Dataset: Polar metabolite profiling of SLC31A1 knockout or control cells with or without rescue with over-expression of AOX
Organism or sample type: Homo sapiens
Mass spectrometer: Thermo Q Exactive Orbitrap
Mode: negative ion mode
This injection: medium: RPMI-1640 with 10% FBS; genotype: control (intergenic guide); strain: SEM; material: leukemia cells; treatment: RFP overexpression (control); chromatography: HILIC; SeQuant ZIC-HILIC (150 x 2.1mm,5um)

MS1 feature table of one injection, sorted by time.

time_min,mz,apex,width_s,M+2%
5.94,106.996,7.4e5,7,-
5.94,124.987,3.8e5,12,-
5.94,415.010,3.8e5,21,-
5.94,98.994,2.1e5,10,-
5.96,394.879,4.0e5,6,-
5.96,87.009,5.5e5,32,-
5.96,257.937,2.4e5,7,-
5.96,244.007,2.0e5,9,-
5.98,394.897,9.9e5,7,-
5.98,274.000,2.5e5,21,-
5.98,395.081,2.3e5,4,-
5.99,258.091,7.2e5,14,-
5.99,152.985,5.7e5,15,-
5.99,261.974,5.0e5,9,-
5.99,108.004,4.5e5,7,-
5.99,174.013,4.1e5,13,-
5.99,123.009,3.8e5,10,-
5.99,182.010,3.0e5,15,-
5.99,795.939,2.5e5,6,-
5.99,307.128,2.5e5,12,-
5.99,161.990,2.1e5,6,-
6.01,394.882,6.4e5,15,-
6.01,395.174,1.4e6,6,-
6.01,394.749,8.1e5,6,-
6.01,87.996,5.7e5,16,-
6.01,183.988,3.0e5,13,-
6.01,378.970,1.8e5,6,-
6.03,399.968,2.1e5,7,-
6.04,153.993,1.3e6,19,-
6.04,94.996,5.3e5,9,-
6.04,139.985,4.0e5,15,-
6.06,203.083,3.1e5,13,-
6.06,154.058,3.0e5,7,-
6.06,248.974,2.9e5,15,-
6.06,288.917,2.6e5,10,-
6.08,316.040,1.9e5,10,-
6.08,108.003,3.3e5,6,-
6.08,143.108,2.7e5,12,-
6.10,292.965,9.1e5,22,-
6.11,157.124,3.9e5,16,-
6.11,156.959,3.4e5,12,-
6.11,381.991,2.2e5,6,-
6.11,165.997,1.9e5,6,-
6.11,90.028,1.6e5,6,-
6.13,395.166,7.8e5,10,-
6.13,185.965,3.6e5,10,-
6.13,283.264,2.4e5,11,-
6.13,258.026,2.3e5,11,-
6.15,257.959,7.7e5,9,-
6.16,154.996,6.1e5,10,-
6.16,186.957,3.9e5,21,-
6.16,182.995,3.6e5,15,-
6.16,379.979,3.2e5,34,-
6.16,618.959,3.0e5,13,-
6.18,106.996,7.4e5,10,-
6.18,307.003,6.6e5,10,-
6.18,152.985,6.3e5,15,-
6.18,458.909,5.8e5,19,-
6.18,108.003,5.5e5,6,-
6.18,429.936,4.3e5,10,-
6.18,174.002,2.5e5,6,-
6.18,382.948,1.8e5,6,-
6.21,154.985,1.3e6,18,-
6.21,338.958,9.2e5,16,-
6.21,258.095,4.7e5,12,-
6.21,277.009,3.8e5,9,-
6.21,214.987,3.5e5,7,-
6.21,147.020,2.1e5,10,-
6.23,822.915,6.7e5,13,-
6.23,228.951,5.0e5,29,-
6.23,136.994,2.4e5,6,-
6.26,813.927,6.4e5,12,-
6.26,154.996,5.6e5,6,-
6.26,94.996,5.4e5,18,-
6.26,378.970,2.7e5,7,-
6.26,288.918,2.5e5,4,-
6.26,270.042,2.3e5,9,-
6.26,365.999,2.1e5,22,-
6.28,399.961,2.6e5,6,-
6.28,395.180,1.2e6,9,-
6.28,232.993,3.8e5,21,-
6.28,259.970,3.6e5,7,-
6.28,179.996,3.2e5,7,-
6.28,198.002,3.1e5,7,-
6.28,163.025,2.4e5,10,-
6.28,274.000,2.1e5,6,-
6.30,396.909,3.9e5,12,-
6.31,106.996,7.6e5,6,-
6.31,214.995,4.6e5,15,-
6.31,167.988,4.1e5,30,-
6.31,124.987,3.4e5,13,-
6.31,310.977,2.9e5,27,-
6.31,98.994,2.9e5,36,-
6.31,625.953,2.1e5,4,-
6.33,395.051,7.4e5,17,-
6.33,153.992,1.4e6,21,-
6.33,257.866,3.9e5,10,-
6.33,134.007,3.8e5,19,-
6.33,154.048,2.7e5,7,-
6.36,154.984,1.0e6,6,-
